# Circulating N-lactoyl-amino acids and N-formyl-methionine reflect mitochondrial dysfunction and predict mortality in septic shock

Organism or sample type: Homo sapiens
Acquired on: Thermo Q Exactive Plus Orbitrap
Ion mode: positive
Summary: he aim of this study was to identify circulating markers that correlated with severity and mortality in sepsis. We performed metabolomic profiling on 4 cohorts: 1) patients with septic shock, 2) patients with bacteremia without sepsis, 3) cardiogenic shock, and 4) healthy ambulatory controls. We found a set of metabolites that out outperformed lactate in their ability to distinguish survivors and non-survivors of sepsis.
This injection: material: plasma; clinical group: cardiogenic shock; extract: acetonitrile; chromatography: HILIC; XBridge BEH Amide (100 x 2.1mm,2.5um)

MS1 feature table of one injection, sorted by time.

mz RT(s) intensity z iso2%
369.001 405 4.5e5 - -
74.060 405 3.2e5 - -
507.054 405 3.0e5 - -
376.063 405 2.8e5 - -
83.060 406 4.0e5 - -
683.064 406 2.9e5 - -
175.071 406 8.7e4 - -
181.028 406 7.3e4 - -
315.099 407 1.1e6 - -
315.110 407 2.7e5 - -
975.153 407 1.4e5 - -
937.207 407 1.3e5 - -
352.162 407 9.4e4 - -
192.032 407 6.6e4 - -
203.139 409 5.1e5 - -
309.093 409 2.0e5 - -
163.116 409 1.5e5 - -
137.071 409 7.0e4 - -
315.095 410 5.9e5 - -
315.104 410 3.8e5 - -
393.057 410 2.1e5 - -
315.263 410 1.8e5 - -
758.569 410 1.3e5 - -
429.022 410 1.2e5 - -
241.129 410 1.2e5 - -
407.213 410 1.1e5 - -
315.115 410 9.6e4 - -
166.086 410 7.4e4 - -
782.568 410 6.6e4 - -
118.086 411 1.3e6 - -
177.087 411 7.0e5 - -
84.044 411 5.3e5 1 -
375.008 411 3.7e5 - -
629.152 411 2.4e5 - -
667.099 411 2.2e5 - -
266.159 411 1.8e5 - -
347.016 411 1.8e5 - -
120.065 411 1.5e5 - -
346.020 411 1.4e5 - -
332.144 411 1.3e5 - -
